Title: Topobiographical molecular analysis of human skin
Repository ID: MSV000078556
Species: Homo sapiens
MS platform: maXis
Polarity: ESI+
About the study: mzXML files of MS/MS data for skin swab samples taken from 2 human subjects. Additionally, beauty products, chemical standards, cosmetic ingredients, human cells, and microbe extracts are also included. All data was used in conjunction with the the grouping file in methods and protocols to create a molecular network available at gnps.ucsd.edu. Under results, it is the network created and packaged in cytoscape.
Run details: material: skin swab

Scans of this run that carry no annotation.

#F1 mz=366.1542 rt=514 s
  {106.035, 79}
  {239.029, 79}
  {243.100, 100}
  {244.096, 69}
  {338.755, 79}

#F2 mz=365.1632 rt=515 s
  {98.918, 100}
  {151.092, 86}
  {158.962, 91}
  {162.909, 95}
  {227.965, 91}

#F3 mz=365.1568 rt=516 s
  {163.078, 63}
  {221.075, 70}
  {243.099, 100}
  {243.193, 83}
  {244.093, 63}
  {297.123, 70}
  {303.892, 90}
  {318.034, 63}

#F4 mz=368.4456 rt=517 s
  {129.986, 23}
  {149.136, 25}
  {167.065, 28}
  {183.100, 24}
  {184.888, 21}
  {251.189, 25}
  {267.145, 21}
  {326.956, 21}
  {366.137, 100}

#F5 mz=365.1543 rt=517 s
  {111.119, 66}
  {141.130, 79}
  {184.891, 72}
  {243.102, 69}
  {257.939, 79}
  {281.928, 100}

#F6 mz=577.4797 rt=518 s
  {185.129, 25}
  {224.014, 23}
  {231.196, 24}
  {241.201, 29}
  {253.181, 27}
  {261.115, 23}
  {269.719, 40}
  {272.200, 26}
  {299.247, 24}
  {331.208, 23}
  {356.776, 27}
  {362.867, 24}
  {514.002, 24}
  {568.934, 100}
  {569.436, 70}
  {571.408, 49}
  {571.918, 31}
  {575.477, 39}

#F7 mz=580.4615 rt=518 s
  {115.112, 22}
  {173.153, 37}
  {231.194, 21}
  {233.182, 17}
  {269.729, 20}
  {270.212, 17}
  {270.235, 17}
  {272.201, 17}
  {278.726, 17}
  {421.074, 17}
  {568.940, 79}
  {569.437, 35}
  {569.935, 30}
  {571.917, 25}
  {577.447, 100}
  {577.950, 69}
  {578.448, 67}
  {578.943, 37}

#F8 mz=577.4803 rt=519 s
  {115.110, 24}
  {117.090, 10}
  {159.138, 9}
  {173.153, 25}
  {233.174, 7}
  {261.711, 8}
  {298.743, 10}
  {337.104, 10}
  {347.285, 10}
  {407.305, 9}
  {568.934, 100}
  {569.437, 45}
  {569.937, 28}
  {570.442, 8}
  {570.937, 13}
  {571.412, 12}
  {571.911, 9}
  {572.411, 9}

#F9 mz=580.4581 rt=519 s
  {115.113, 19}
  {117.089, 22}
  {173.154, 31}
  {231.195, 14}
  {270.723, 14}
  {291.213, 19}
  {414.827, 19}
  {568.932, 50}
  {569.434, 73}
  {569.939, 24}
  {570.442, 21}
  {571.411, 51}
  {571.909, 18}
  {572.904, 15}
  {577.439, 90}
  {577.950, 100}
  {578.452, 62}
  {578.949, 22}

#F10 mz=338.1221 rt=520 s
  {177.095, 100}
  {336.315, 90}

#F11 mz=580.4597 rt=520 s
  {115.112, 13}
  {117.090, 10}
  {173.152, 19}
  {175.130, 10}
  {214.152, 11}
  {233.177, 10}
  {272.195, 8}
  {298.740, 17}
  {568.931, 39}
  {569.439, 42}
  {569.937, 25}
  {570.442, 9}
  {571.411, 25}
  {571.912, 15}
  {577.450, 97}
  {577.951, 100}
  {578.451, 48}
  {578.947, 9}

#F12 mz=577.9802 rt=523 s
  {115.111, 26}
  {117.090, 23}
  {173.153, 64}
  {174.157, 23}
  {185.132, 28}
  {231.194, 31}
  {233.175, 23}
  {269.721, 43}
  {270.220, 18}
  {298.738, 16}
  {327.760, 17}
  {568.934, 100}
  {569.437, 79}
  {569.933, 47}
  {571.409, 26}
  {572.412, 27}
  {572.909, 17}
  {576.430, 25}

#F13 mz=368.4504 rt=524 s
  {109.107, 19}
  {158.963, 21}
  {214.969, 18}
  {226.952, 21}
  {252.129, 20}
  {260.959, 21}
  {366.139, 100}

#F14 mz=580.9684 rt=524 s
  {102.066, 23}
  {115.112, 48}
  {117.089, 52}
  {173.151, 64}
  {174.155, 32}
  {311.219, 25}
  {560.497, 37}
  {568.934, 49}
  {569.438, 55}
  {569.935, 27}
  {571.415, 76}
  {573.433, 22}
  {577.445, 85}
  {577.943, 100}
  {578.371, 27}
  {578.454, 60}
  {578.915, 33}
  {578.950, 70}

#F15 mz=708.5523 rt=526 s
  {133.086, 12}
  {251.042, 16}
  {327.077, 54}
  {328.079, 16}
  {365.133, 51}
  {366.134, 12}
  {383.139, 70}
  {384.147, 30}
  {439.201, 94}
  {440.215, 23}
  {495.261, 27}
  {496.269, 20}
  {608.388, 18}
  {663.452, 100}
  {664.454, 57}
  {665.460, 14}
  {693.428, 16}
  {706.582, 14}

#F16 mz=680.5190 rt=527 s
  {193.112, 9}
  {208.150, 8}
  {287.200, 7}
  {309.308, 7}
  {327.075, 14}
  {337.103, 16}
  {365.137, 22}
  {383.141, 35}
  {384.148, 18}
  {427.154, 8}
  {439.204, 37}
  {440.207, 12}
  {483.849, 8}
  {608.386, 13}
  {663.451, 100}
  {664.457, 37}
  {665.461, 11}
  {670.949, 7}

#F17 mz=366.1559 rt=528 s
  {161.018, 100}
  {218.892, 83}
  {243.103, 96}
  {315.772, 92}
  {364.109, 79}
  {364.242, 96}

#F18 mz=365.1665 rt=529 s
  {133.983, 43}
  {145.022, 45}
  {158.964, 53}
  {192.943, 49}
  {243.098, 100}
  {306.855, 47}
  {323.886, 40}

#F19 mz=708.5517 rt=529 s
  {307.107, 10}
  {327.080, 34}
  {328.087, 7}
  {365.137, 33}
  {366.133, 8}
  {383.143, 46}
  {384.144, 13}
  {439.205, 47}
  {439.254, 6}
  {440.209, 22}
  {495.266, 25}
  {496.267, 9}
  {542.752, 7}
  {607.391, 19}
  {663.455, 100}
  {664.460, 44}
  {665.457, 23}
  {700.927, 11}

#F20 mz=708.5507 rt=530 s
  {133.084, 8}
  {147.120, 8}
  {251.048, 11}
  {327.077, 28}
  {328.080, 9}
  {365.136, 23}
  {366.145, 8}
  {383.141, 48}
  {384.142, 23}
  {439.202, 47}
  {440.205, 15}
  {495.267, 36}
  {607.393, 20}
  {608.388, 9}
  {663.453, 100}
  {664.455, 66}
  {665.462, 14}
  {700.926, 13}

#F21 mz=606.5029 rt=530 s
  {117.091, 37}
  {173.153, 40}
  {231.193, 32}
  {243.188, 22}
  {270.218, 21}
  {272.202, 23}
  {273.700, 21}
  {298.736, 21}
  {309.232, 21}
  {389.257, 21}
  {500.819, 24}
  {565.930, 22}
  {597.956, 92}
  {598.463, 100}
  {598.954, 54}
  {599.452, 28}
  {600.427, 38}
  {604.343, 25}

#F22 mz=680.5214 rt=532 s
  {147.115, 6}
  {233.175, 5}
  {251.048, 7}
  {270.208, 5}
  {307.103, 7}
  {327.077, 32}
  {328.084, 12}
  {365.137, 14}
  {383.143, 57}
  {384.139, 7}
  {439.203, 37}
  {440.205, 15}
  {495.269, 11}
  {496.273, 15}
  {531.829, 6}
  {607.390, 12}
  {663.457, 100}
  {664.460, 35}

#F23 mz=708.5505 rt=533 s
  {201.041, 9}
  {209.109, 11}
  {327.079, 44}
  {328.083, 9}
  {365.141, 19}
  {383.141, 100}
  {384.144, 23}
  {439.204, 90}
  {440.203, 20}
  {495.267, 49}
  {496.266, 19}
  {607.386, 13}
  {608.387, 11}
  {663.452, 79}
  {664.455, 65}
  {665.458, 18}
  {694.444, 10}
  {706.531, 9}

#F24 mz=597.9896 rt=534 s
  {115.111, 27}
  {117.091, 29}
  {173.153, 100}
  {175.131, 27}
  {231.194, 44}
  {233.178, 38}
  {241.198, 38}
  {243.178, 47}
  {249.206, 24}
  {269.716, 87}
  {270.222, 22}
  {289.236, 25}
  {291.218, 26}
  {301.217, 33}
  {327.759, 38}
  {540.910, 23}
  {542.632, 24}
  {596.487, 30}

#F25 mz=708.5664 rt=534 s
  {327.079, 41}
  {328.082, 18}
  {340.232, 10}
  {365.136, 31}
  {365.196, 13}
  {383.142, 61}
  {384.145, 26}
  {439.205, 100}
  {440.195, 21}
  {469.914, 10}
  {495.269, 40}
  {496.273, 26}
  {663.454, 87}
  {664.458, 35}
  {665.462, 21}
  {666.483, 11}
  {703.897, 16}
  {706.505, 14}

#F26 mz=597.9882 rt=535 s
  {115.113, 24}
  {117.093, 27}
  {133.088, 27}
  {173.155, 100}
  {174.157, 20}
  {231.196, 50}
  {233.175, 37}
  {234.185, 35}
  {269.716, 48}
  {272.195, 49}
  {289.237, 43}
  {298.745, 41}
  {299.237, 41}
  {347.273, 24}
  {356.779, 23}
  {384.304, 20}
  {591.880, 24}
  {596.468, 28}

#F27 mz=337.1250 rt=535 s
  {243.175, 90}
  {293.022, 100}

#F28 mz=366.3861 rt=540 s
  {107.966, 76}
  {129.989, 69}
  {149.044, 72}
  {181.953, 72}
  {236.925, 66}
  {243.091, 100}
  {349.341, 69}

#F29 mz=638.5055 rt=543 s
  {115.112, 25}
  {117.090, 19}
  {157.084, 8}
  {233.171, 18}
  {269.709, 9}
  {283.261, 14}
  {299.252, 14}
  {301.721, 12}
  {347.268, 8}
  {446.328, 9}
  {626.977, 21}
  {627.472, 17}
  {628.482, 8}
  {629.459, 15}
  {635.485, 97}
  {635.990, 100}
  {636.496, 87}
  {637.004, 25}

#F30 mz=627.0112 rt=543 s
  {117.094, 31}
  {141.115, 32}
  {173.153, 74}
  {175.134, 29}
  {181.045, 29}
  {231.193, 51}
  {233.173, 30}
  {235.101, 32}
  {272.199, 40}
  {311.919, 32}
  {321.326, 65}
  {322.324, 42}
  {327.758, 48}
  {356.787, 30}
  {386.317, 34}
  {576.450, 32}
  {624.365, 61}
  {624.579, 100}

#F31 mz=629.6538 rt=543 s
  {115.115, 29}
  {117.053, 22}
  {117.099, 26}
  {173.153, 41}
  {188.130, 23}
  {192.179, 21}
  {203.166, 22}
  {241.204, 26}
  {255.156, 21}
  {270.225, 25}
  {272.195, 21}
  {301.726, 25}
  {319.308, 26}
  {321.325, 81}
  {626.350, 29}
  {626.436, 30}
  {626.980, 100}
  {627.472, 81}

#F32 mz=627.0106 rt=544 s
  {117.090, 39}
  {173.117, 22}
  {173.154, 100}
  {175.132, 37}
  {231.198, 40}
  {233.171, 47}
  {255.237, 23}
  {269.726, 37}
  {298.751, 28}
  {301.713, 24}
  {308.293, 27}
  {321.329, 43}
  {322.335, 25}
  {385.813, 30}
  {619.450, 34}
  {623.469, 25}
  {623.870, 28}
  {624.585, 43}

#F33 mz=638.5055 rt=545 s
  {115.111, 8}
  {117.091, 6}
  {173.153, 16}
  {175.135, 3}
  {231.196, 9}
  {233.174, 4}
  {243.184, 3}
  {298.739, 4}
  {626.974, 17}
  {627.476, 19}
  {627.977, 8}
  {628.471, 4}
  {629.456, 9}
  {629.962, 4}
  {635.489, 74}
  {635.992, 100}
  {636.493, 35}
  {636.992, 15}

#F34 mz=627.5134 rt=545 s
  {173.154, 100}
  {214.156, 38}
  {231.194, 53}
  {243.172, 44}
  {269.721, 48}
  {283.272, 47}
  {284.820, 41}
  {289.236, 44}
  {298.742, 62}
  {299.241, 75}
  {318.310, 47}
  {321.327, 77}
  {330.232, 37}
  {435.250, 41}
  {624.368, 52}
  {625.594, 42}
  {625.802, 38}
  {625.919, 47}

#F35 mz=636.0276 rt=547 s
  {115.112, 39}
  {117.091, 18}
  {173.154, 100}
  {214.154, 23}
  {231.194, 27}
  {233.176, 29}
  {243.175, 22}
  {249.207, 10}
  {269.719, 23}
  {272.195, 23}
  {289.238, 20}
  {298.739, 18}
  {301.218, 14}
  {347.281, 12}
  {348.284, 14}
  {405.319, 18}
  {626.974, 14}
  {629.460, 14}

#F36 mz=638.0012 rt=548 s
  {115.110, 4}
  {117.091, 6}
  {173.154, 11}
  {231.196, 3}
  {233.176, 4}
  {269.716, 5}
  {298.740, 4}
  {301.218, 3}
  {447.299, 3}
  {626.975, 17}
  {627.476, 11}
  {627.975, 7}
  {628.479, 3}
  {629.453, 6}
  {629.953, 4}
  {635.490, 78}
  {635.991, 100}
  {636.492, 38}

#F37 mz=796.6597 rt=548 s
  {158.968, 3}
  {195.134, 4}
  {226.152, 4}
  {227.200, 100}
  {228.203, 24}
  {229.203, 4}
  {251.100, 4}
  {266.879, 3}
  {268.838, 4}
  {287.143, 3}
  {321.279, 6}
  {337.103, 6}
  {342.247, 5}
  {404.321, 4}
  {407.257, 4}
  {461.299, 4}
  {505.864, 4}
  {779.615, 4}

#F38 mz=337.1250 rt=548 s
  {158.966, 100}
  {168.076, 95}
  {221.971, 90}
  {285.259, 100}
  {335.160, 95}

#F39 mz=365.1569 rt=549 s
  {107.969, 100}
  {129.986, 46}
  {142.114, 51}
  {151.099, 59}
  {158.961, 97}
  {165.082, 54}
  {192.941, 67}
  {201.086, 51}
  {240.244, 59}
  {243.098, 51}
  {301.133, 59}
  {321.183, 56}
  {325.165, 49}
  {329.275, 51}

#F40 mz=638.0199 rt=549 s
  {115.110, 12}
  {117.092, 8}
  {173.153, 18}
  {231.204, 10}
  {269.718, 9}
  {298.740, 10}
  {301.212, 8}
  {626.977, 17}
  {627.473, 17}
  {627.980, 20}
  {628.480, 9}
  {629.449, 9}
  {629.969, 10}
  {635.360, 8}
  {635.429, 9}
  {635.491, 100}
  {635.992, 94}
  {636.494, 34}

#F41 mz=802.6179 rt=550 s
  {115.074, 42}
  {184.883, 35}
  {199.132, 42}
  {227.199, 100}
  {228.203, 95}
  {229.213, 35}
  {325.201, 37}
  {361.871, 34}
  {374.891, 32}
  {401.935, 37}
  {544.592, 34}
  {549.792, 35}
  {571.792, 34}
  {601.396, 90}
  {602.396, 48}
  {606.450, 35}
  {798.611, 58}
  {800.629, 32}

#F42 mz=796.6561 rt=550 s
  {129.986, 4}
  {133.082, 3}
  {141.113, 11}
  {167.981, 3}
  {227.201, 100}
  {228.206, 18}
  {229.207, 4}
  {250.204, 4}
  {293.904, 4}
  {321.305, 3}
  {322.221, 3}
  {356.780, 3}
  {388.035, 3}
  {412.934, 4}
  {472.871, 4}
  {491.344, 4}
  {574.810, 3}
  {709.394, 3}

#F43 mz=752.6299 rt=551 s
  {117.090, 4}
  {161.975, 2}
  {203.127, 2}
  {227.201, 100}
  {228.203, 28}
  {229.205, 3}
  {231.201, 3}
  {233.176, 2}
  {266.282, 2}
  {271.228, 5}
  {359.265, 2}
  {365.137, 3}
  {437.776, 2}
  {474.342, 3}
  {476.327, 2}
  {491.397, 2}
  {570.941, 3}
  {750.653, 3}

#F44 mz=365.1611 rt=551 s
  {141.915, 100}
  {158.961, 91}
  {184.886, 91}
  {243.097, 73}
  {277.901, 95}
  {282.824, 86}
  {320.279, 100}
  {336.957, 95}
  {345.270, 86}

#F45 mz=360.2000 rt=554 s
  {105.033, 40}
  {106.036, 8}
  {107.968, 10}
  {163.076, 100}
  {164.077, 14}
  {219.063, 6}
  {267.279, 6}
  {290.881, 9}
  {330.077, 6}
  {343.234, 7}

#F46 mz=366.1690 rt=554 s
  {129.987, 50}
  {151.097, 100}
  {227.956, 56}
  {235.138, 67}
  {243.094, 53}
  {319.137, 53}
  {324.332, 67}

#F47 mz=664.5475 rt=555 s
  {100.088, 18}
  {159.147, 20}
  {173.152, 52}
  {231.197, 29}
  {283.261, 26}
  {327.765, 30}
  {356.780, 19}
  {438.287, 20}
  {439.812, 29}
  {495.264, 23}
  {541.918, 19}
  {609.529, 20}
  {655.993, 100}
  {656.505, 41}
  {657.002, 23}
  {658.477, 23}
  {658.971, 19}
  {661.474, 22}

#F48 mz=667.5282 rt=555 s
  {115.113, 21}
  {117.090, 27}
  {173.151, 20}
  {233.176, 22}
  {283.261, 22}
  {309.273, 20}
  {372.243, 19}
  {456.338, 17}
  {656.002, 44}
  {657.026, 24}
  {657.492, 20}
  {658.482, 27}
  {658.968, 24}
  {664.508, 100}
  {665.011, 98}
  {665.423, 37}
  {665.508, 92}
  {666.013, 62}

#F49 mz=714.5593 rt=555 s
  {101.059, 25}
  {106.070, 23}
  {177.087, 30}
  {227.202, 88}
  {228.203, 100}
  {255.931, 23}
  {269.719, 28}
  {323.278, 23}
  {328.922, 23}
  {335.903, 27}
  {455.803, 24}
  {513.332, 27}
  {596.484, 30}
  {661.947, 24}
  {669.967, 28}
  {709.674, 28}
  {710.566, 49}
  {712.919, 24}

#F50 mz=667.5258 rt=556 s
  {115.111, 8}
  {173.154, 15}
  {174.159, 5}
  {269.720, 5}
  {283.260, 6}
  {291.217, 6}
  {298.747, 5}
  {311.296, 5}
  {655.995, 11}
  {656.501, 5}
  {656.994, 11}
  {657.502, 6}
  {658.471, 6}
  {659.478, 5}
  {664.510, 100}
  {665.010, 85}
  {665.513, 52}
  {666.014, 23}

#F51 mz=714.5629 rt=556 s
  {105.038, 46}
  {184.891, 62}
  {214.153, 46}
  {223.089, 38}
  {227.200, 100}
  {228.205, 79}
  {229.203, 40}
  {325.222, 38}
  {327.758, 44}
  {330.084, 38}
  {337.103, 44}
  {377.192, 38}
  {378.878, 38}
  {496.824, 40}
  {514.344, 54}
  {710.561, 69}
  {711.571, 65}
  {712.665, 62}

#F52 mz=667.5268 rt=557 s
  {115.111, 9}
  {117.091, 5}
  {173.153, 11}
  {175.128, 5}
  {231.196, 7}
  {233.175, 6}
  {298.740, 5}
  {655.998, 11}
  {656.498, 15}
  {657.006, 7}
  {658.477, 8}
  {658.974, 5}
  {664.512, 100}
  {665.012, 100}
  {665.514, 54}
  {665.825, 4}
  {665.921, 5}
  {666.013, 25}

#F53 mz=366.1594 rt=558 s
  {95.086, 59}
  {107.967, 71}
  {135.118, 62}
  {139.911, 56}
  {208.119, 62}
  {243.097, 100}
  {263.176, 59}
  {332.157, 56}

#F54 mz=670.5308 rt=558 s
  {115.111, 37}
  {173.154, 80}
  {185.135, 28}
  {214.155, 36}
  {243.176, 55}
  {272.194, 46}
  {359.260, 24}
  {445.272, 22}
  {505.337, 21}
  {545.372, 21}
  {658.485, 21}
  {658.981, 24}
  {659.477, 25}
  {666.993, 76}
  {667.487, 100}
  {667.991, 81}
  {668.475, 28}
  {668.994, 31}

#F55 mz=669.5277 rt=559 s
  {115.111, 39}
  {117.092, 17}
  {173.153, 62}
  {185.135, 15}
  {214.155, 70}
  {227.199, 21}
  {228.205, 18}
  {231.196, 34}
  {243.176, 46}
  {272.196, 38}
  {272.701, 18}
  {301.217, 14}
  {330.239, 17}
  {658.477, 15}
  {666.539, 25}
  {666.988, 83}
  {667.490, 100}
  {667.992, 44}

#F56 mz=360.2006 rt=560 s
  {105.033, 53}
  {105.069, 7}
  {106.037, 6}
  {107.966, 5}
  {123.043, 6}
  {145.962, 6}
  {158.963, 6}
  {163.075, 100}
  {164.082, 12}
  {192.939, 11}
  {271.976, 6}

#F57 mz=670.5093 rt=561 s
  {141.115, 6}
  {173.149, 6}
  {214.152, 4}
  {231.191, 8}
  {243.176, 6}
  {283.257, 5}
  {485.342, 4}
  {658.472, 5}
  {658.976, 7}
  {659.477, 5}
  {666.985, 78}
  {667.401, 4}
  {667.490, 100}
  {667.892, 4}
  {667.991, 42}
  {668.424, 7}
  {668.489, 16}
  {668.980, 5}

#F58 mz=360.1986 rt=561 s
  {105.032, 11}
  {107.967, 4}
  {119.080, 3}
  {119.834, 3}
  {129.986, 3}
  {141.097, 3}
  {163.075, 100}
  {164.078, 17}
  {190.900, 3}
  {192.935, 3}
  {251.195, 3}
  {279.098, 3}

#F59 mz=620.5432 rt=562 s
  {121.102, 7}
  {177.116, 10}
  {183.103, 6}
  {227.038, 5}
  {227.200, 100}
  {228.205, 19}
  {232.132, 5}
  {292.151, 5}
  {313.022, 5}
  {317.708, 6}
  {382.283, 5}
  {389.273, 6}
  {400.994, 5}
  {452.773, 5}
  {454.848, 5}
  {482.866, 5}
  {568.857, 5}
  {603.472, 5}

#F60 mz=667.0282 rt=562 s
  {115.111, 16}
  {117.091, 7}
  {173.154, 16}
  {174.153, 4}
  {214.155, 5}
  {227.201, 11}
  {231.193, 6}
  {365.788, 7}
  {405.322, 6}
  {655.998, 17}
  {656.499, 17}
  {656.994, 7}
  {657.501, 5}
  {658.975, 8}
  {664.511, 100}
  {665.009, 83}
  {665.421, 10}
  {665.512, 45}

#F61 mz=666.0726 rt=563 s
  {101.097, 6}
  {115.110, 10}
  {117.088, 8}
  {118.097, 10}
  {173.155, 13}
  {175.130, 10}
  {227.205, 9}
  {231.187, 8}
  {243.113, 6}
  {283.263, 8}
  {298.740, 6}
  {389.251, 8}
  {655.992, 8}
  {656.490, 12}
  {656.996, 8}
  {663.467, 6}
  {664.011, 8}
  {664.509, 100}

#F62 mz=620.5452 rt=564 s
  {177.121, 9}
  {188.103, 9}
  {223.024, 5}
  {227.202, 100}
  {228.202, 20}
  {228.236, 5}
  {265.154, 5}
  {274.181, 5}
  {283.269, 6}
  {353.213, 5}
  {365.135, 5}
  {366.130, 5}
  {369.794, 6}
  {419.306, 6}
  {477.317, 5}
  {604.364, 5}
  {612.898, 5}
  {615.354, 6}

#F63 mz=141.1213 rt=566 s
  {112.087, 100}
  {113.087, 21}
  {116.972, 12}
  {118.967, 17}

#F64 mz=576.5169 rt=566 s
  {98.081, 6}
  {182.093, 7}
  {184.891, 9}
  {227.201, 100}
  {228.204, 25}
  {229.200, 14}
  {251.042, 6}
  {267.279, 9}
  {273.191, 6}
  {310.299, 9}
  {311.270, 6}
  {336.082, 8}
  {432.273, 6}
  {468.002, 7}
  {496.133, 7}
  {512.343, 6}
  {571.350, 7}
  {574.567, 21}

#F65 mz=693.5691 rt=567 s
  {107.964, 43}
  {115.112, 55}
  {162.105, 51}
  {173.152, 75}
  {174.161, 43}
  {175.132, 83}
  {267.149, 57}
  {290.245, 47}
  {291.216, 74}
  {311.294, 53}
  {327.764, 83}
  {338.104, 43}
  {371.238, 57}
  {649.181, 55}
  {678.506, 47}
  {685.019, 100}
  {686.032, 43}
  {690.418, 70}

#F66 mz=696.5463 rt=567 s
  {115.114, 17}
  {175.133, 8}
  {214.155, 6}
  {231.195, 12}
  {233.173, 9}
  {299.231, 6}
  {311.294, 8}
  {327.762, 7}
  {370.263, 6}
  {423.317, 6}
  {660.701, 7}
  {685.017, 6}
  {686.518, 8}
  {693.534, 100}
  {694.033, 95}
  {694.252, 7}
  {694.538, 34}
  {695.038, 21}

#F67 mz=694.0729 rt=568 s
  {115.111, 57}
  {117.090, 100}
  {173.151, 64}
  {214.159, 24}
  {231.195, 36}
  {289.145, 23}
  {297.271, 23}
  {301.226, 27}
  {309.281, 29}
  {310.277, 49}
  {437.061, 26}
  {440.359, 31}
  {685.019, 57}
  {685.510, 38}
  {687.512, 42}
  {687.938, 24}
  {688.004, 29}
  {691.513, 42}

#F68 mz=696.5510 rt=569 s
  {115.112, 10}
  {117.089, 7}
  {173.155, 16}
  {269.727, 4}
  {327.766, 4}
  {543.385, 4}
  {685.017, 7}
  {685.520, 9}
  {686.018, 6}
  {686.522, 4}
  {687.487, 5}
  {688.001, 4}
  {692.527, 4}
  {693.532, 100}
  {694.034, 100}
  {694.438, 4}
  {694.533, 35}
  {695.036, 14}

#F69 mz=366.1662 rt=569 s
  {135.958, 64}
  {214.960, 100}
  {261.971, 58}
  {364.129, 67}

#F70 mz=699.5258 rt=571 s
  {115.112, 6}
  {117.091, 6}
  {173.156, 13}
  {330.234, 6}
  {369.267, 8}
  {429.287, 4}
  {485.347, 6}
  {544.388, 4}
  {547.400, 4}
  {687.505, 10}
  {688.495, 5}
  {694.774, 5}
  {696.009, 80}
  {696.509, 100}
  {697.010, 58}
  {697.507, 19}
  {697.701, 5}
  {698.023, 7}

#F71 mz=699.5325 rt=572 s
  {173.152, 16}
  {214.152, 5}
  {231.196, 5}
  {255.163, 4}
  {301.723, 6}
  {311.221, 4}
  {311.294, 5}
  {369.255, 5}
  {411.658, 4}
  {429.287, 4}
  {687.992, 5}
  {688.496, 4}
  {696.009, 63}
  {696.509, 100}
  {697.012, 63}
  {697.158, 4}
  {697.512, 16}
  {698.010, 8}

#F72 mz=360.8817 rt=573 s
  {105.032, 30}
  {107.965, 14}
  {135.044, 8}
  {149.061, 7}
  {163.075, 100}
  {164.078, 17}
  {190.901, 9}
  {192.942, 17}
  {205.084, 8}
  {307.193, 7}
  {315.264, 8}
  {343.159, 5}
  {344.192, 8}

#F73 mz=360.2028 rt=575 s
  {105.034, 24}
  {106.038, 10}
  {107.968, 13}
  {150.026, 4}
  {158.966, 5}
  {163.075, 100}
  {164.079, 25}
  {192.945, 4}
  {202.898, 7}
  {232.936, 5}
  {238.138, 6}
  {243.094, 5}
  {274.161, 5}

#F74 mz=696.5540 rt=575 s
  {115.112, 11}
  {117.093, 11}
  {173.151, 15}
  {175.130, 5}
  {231.192, 14}
  {233.172, 7}
  {270.229, 4}
  {309.281, 6}
  {312.296, 6}
  {356.785, 5}
  {685.026, 12}
  {685.523, 10}
  {686.516, 6}
  {687.497, 8}
  {693.531, 100}
  {694.036, 91}
  {694.534, 48}
  {695.036, 16}
